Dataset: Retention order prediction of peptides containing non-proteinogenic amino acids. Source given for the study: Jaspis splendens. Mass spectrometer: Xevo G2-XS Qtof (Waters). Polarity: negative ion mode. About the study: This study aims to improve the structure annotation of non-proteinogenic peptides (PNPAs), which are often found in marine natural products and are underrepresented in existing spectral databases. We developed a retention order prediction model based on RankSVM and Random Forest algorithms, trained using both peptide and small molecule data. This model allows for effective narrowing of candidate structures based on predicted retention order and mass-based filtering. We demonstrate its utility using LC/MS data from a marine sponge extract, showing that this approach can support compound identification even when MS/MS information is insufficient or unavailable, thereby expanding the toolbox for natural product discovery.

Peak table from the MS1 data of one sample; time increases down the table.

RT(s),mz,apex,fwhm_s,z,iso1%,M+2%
459,325.196,2.8e2,1,-,-,-
460,828.494,3.0e2,1,-,-,-
460,325.185,4.1e2,2,-,-,-
460,293.191,4.1e2,1,-,-,-
461,195.809,5.0e2,1,-,-,-
462,215.164,3.5e2,1,-,-,-
462,294.180,3.4e2,0,-,-,-
463,215.170,4.0e2,1,-,-,-
463,325.193,3.3e2,2,-,-,-
463,828.476,2.7e2,2,-,-,-
463,100.932,2.7e2,1,-,-,-
464,294.184,3.6e2,1,-,-,-
464,236.113,3.4e2,1,-,-,-
465,827.478,4.3e2,1,-,-,-
465,239.074,3.1e2,1,-,-,-
465,199.804,4.0e2,1,-,-,-
465,825.476,2.8e2,1,-,-,-
465,241.154,4.0e2,1,-,-,-
466,213.150,2.8e2,1,-,-,-
466,325.190,2.8e2,1,-,-,-
466,827.508,3.4e2,2,-,-,-
467,325.184,3.2e2,1,-,-,-
467,825.476,2.8e2,1,-,-,-
467,401.107,3.7e2,1,-,-,-
467,325.189,3.1e2,2,-,-,-
468,827.481,4.7e2,2,-,-,-
469,199.808,3.6e2,2,-,-,-
469,239.069,3.1e2,3,-,-,-
469,485.285,3.0e2,2,1,45,-
469,241.146,2.8e2,0,-,-,-
470,248.143,3.6e2,1,-,-,-
471,239.072,4.6e2,1,-,-,-
471,248.136,3.6e2,1,-,-,-
471,100.935,4.0e2,1,-,-,-
471,325.189,3.8e2,1,-,-,-
471,219.843,2.8e2,1,-,-,-
471,401.116,3.5e2,1,-,-,-
472,215.165,4.6e2,1,-,-,-
472,325.181,2.7e2,1,-,-,-
472,401.097,2.8e2,1,-,-,-
473,199.805,5.8e2,1,-,-,-
473,239.080,6.3e2,1,-,-,-
474,116.933,4.1e2,1,-,-,-
474,248.136,4.7e2,2,-,-,-
474,229.179,2.7e2,1,-,-,-
475,325.181,3.8e2,1,-,-,-
475,248.148,3.6e2,1,-,-,-
475,178.841,3.5e2,1,-,-,-
475,827.484,4.8e2,1,1,47,-
475,257.821,2.9e2,1,-,-,-
476,215.166,3.6e2,1,-,-,-
477,256.112,4.4e2,1,-,-,-
477,415.954,5.3e2,1,-,-,-
477,239.076,5.7e2,1,-,-,-
478,401.099,3.4e2,1,1,39,-
478,485.290,2.8e2,1,-,-,-
478,100.933,3.8e2,3,-,-,-
478,255.827,2.8e2,2,-,-,-
478,827.488,3.9e2,1,-,-,-
479,419.943,3.0e2,1,-,-,-
479,415.937,2.9e2,1,-,-,-
479,199.805,5.9e2,1,-,-,-
479,162.842,3.4e2,1,-,-,-
479,227.168,2.8e2,0,-,-,-
479,485.281,2.7e2,1,-,-,-
479,827.469,2.6e2,1,-,-,-
479,100.935,4.0e2,1,-,-,-
479,419.945,3.0e2,1,-,-,-
480,485.295,5.7e2,1,-,-,-
480,219.845,4.4e2,1,-,-,-
480,257.820,2.8e2,0,-,-,-
480,229.183,2.7e2,1,-,-,-
480,134.898,3.5e2,1,-,-,-
481,325.192,3.4e2,1,-,-,-
481,121.030,5.5e2,2,-,-,-
481,162.836,2.9e2,1,-,-,-
482,325.187,3.7e2,2,-,-,-
482,100.933,4.1e2,1,-,-,-
482,121.027,3.9e2,1,-,-,-
482,255.824,3.1e2,1,-,-,-
482,219.846,3.6e2,1,-,-,-
482,227.165,3.4e2,1,-,-,-
483,417.936,3.8e2,1,-,-,-
483,485.282,3.1e2,3,-,-,-
483,475.965,3.6e2,1,-,-,-
484,215.163,4.0e2,1,-,-,-
484,325.190,3.3e2,1,-,-,-
484,419.950,2.8e2,1,-,-,-
484,229.176,2.7e2,1,-,-,-
484,416.960,3.5e2,1,-,-,-
485,636.080,3.7e2,2,-,-,-
485,205.840,2.7e2,1,-,-,-
485,160.843,3.3e2,2,-,-,-
485,485.291,3.6e2,1,-,-,-
485,417.965,3.9e2,1,-,-,-
485,229.182,3.0e2,2,-,-,-
485,355.025,2.9e2,0,-,-,-
485,636.095,2.9e2,1,-,-,-
485,339.200,2.8e2,1,-,-,-
485,419.944,4.5e2,1,-,-,-
485,636.068,2.7e2,1,-,-,-
486,355.036,3.5e2,1,-,-,-
486,162.840,3.5e2,1,-,-,-
486,485.285,2.8e2,1,-,-,-
486,827.482,4.7e2,1,1,37,-
486,325.186,4.7e2,1,-,-,-
487,485.279,2.9e2,1,-,-,-
487,299.041,2.7e2,1,-,-,-
487,195.822,4.1e2,1,-,-,-
487,229.182,3.3e2,1,-,-,-
487,256.105,4.4e2,1,-,-,-
487,100.933,3.2e2,1,-,-,-
488,415.941,5.3e2,1,-,-,-
489,215.162,3.0e2,1,-,-,-
489,240.076,4.4e2,1,-,-,-
490,100.935,3.4e2,1,-,-,-
490,137.013,3.0e2,0,-,-,-
491,121.031,2.7e2,1,-,-,-
491,116.937,3.5e2,2,-,-,-
492,100.937,3.2e2,1,-,-,-
492,199.807,4.6e2,2,-,-,-
493,121.028,2.9e2,2,-,-,-
493,325.181,3.1e2,1,-,-,-
494,100.934,4.3e2,1,-,-,-
494,485.300,2.8e2,1,-,-,-
494,325.189,2.7e2,1,-,-,-
494,241.190,3.1e2,1,-,-,-
495,485.283,3.3e2,1,-,-,-
495,485.291,4.3e2,1,-,-,-
495,100.934,3.2e2,3,-,-,-
496,241.082,3.1e2,1,-,-,-
496,229.184,2.8e2,1,-,-,-
497,485.285,3.2e2,1,-,-,-
497,425.114,3.1e2,1,-,-,-
497,199.804,4.1e2,1,-,-,-
497,215.170,2.7e2,1,-,-,-
498,100.936,3.2e2,3,-,-,-
498,485.286,5.1e2,1,-,-,-
498,197.815,6.0e2,1,-,-,-
498,199.808,5.5e2,1,-,-,-
499,229.184,4.6e2,3,-,-,-
500,199.804,3.2e2,2,-,-,-
500,325.193,2.7e2,2,-,-,-
501,134.895,3.0e2,1,-,-,-
501,485.284,3.7e2,1,-,-,-
502,325.181,2.9e2,1,-,-,-
502,199.810,4.4e2,1,-,-,-
502,325.194,3.0e2,1,-,-,-
503,199.806,3.4e2,2,-,-,-
503,241.184,3.4e2,1,-,-,-
503,325.189,2.9e2,1,-,-,-
504,325.186,4.1e2,1,-,-,-
504,117.927,2.7e2,1,-,-,-
504,229.183,3.7e2,1,-,-,-
505,100.934,4.7e2,1,-,-,-
505,325.179,3.4e2,1,-,-,-
505,485.287,5.2e2,2,-,-,-
505,325.183,3.0e2,1,-,-,-
506,325.188,3.0e2,1,-,-,-
506,197.814,6.3e2,1,-,-,-
507,199.807,3.1e2,1,-,-,-
507,195.809,4.7e2,4,-,-,-
508,485.290,5.8e2,1,-,-,-
508,199.807,3.4e2,1,-,-,-
509,827.496,5.9e2,3,-,-,-
509,100.934,4.0e2,1,-,-,-
509,197.805,4.6e2,1,-,-,-
509,100.938,4.1e2,1,-,-,-
509,102.936,3.6e2,1,-,-,-
509,325.185,4.6e2,1,-,-,-
510,100.932,4.6e2,2,-,-,-
510,503.347,3.6e2,1,-,-,-
510,485.298,3.8e2,1,-,-,-
510,125.872,3.1e2,1,-,-,-
510,503.331,2.9e2,1,-,-,-
510,339.199,3.4e2,0,-,-,-
510,325.188,4.5e2,3,-,-,-
511,588.412,3.4e2,1,-,-,-
511,195.809,5.0e2,1,-,-,-
511,828.513,3.1e2,0,-,-,-
511,503.343,4.8e2,0,-,-,-
511,229.184,2.8e2,1,-,-,-
512,199.806,4.4e2,1,-,-,-
512,197.803,3.0e2,1,-,-,-
512,195.813,6.2e2,1,-,-,-
512,503.350,3.6e2,1,-,-,-
513,485.281,4.4e2,2,-,-,-
513,503.338,3.5e2,1,-,-,-
513,227.166,3.2e2,1,-,-,-
513,117.929,2.8e2,1,-,-,-
513,100.936,3.6e2,1,-,-,-
513,325.185,4.2e2,1,-,-,-
513,229.189,2.7e2,1,-,-,-
514,504.349,2.9e2,1,-,-,-
514,199.804,3.2e2,1,-,-,-
514,503.350,3.0e2,1,-,-,-
514,100.934,3.9e2,3,-,-,-
514,325.182,3.8e2,1,-,-,-
515,827.503,6.1e2,1,-,-,-
515,828.483,5.6e2,1,1,46,-
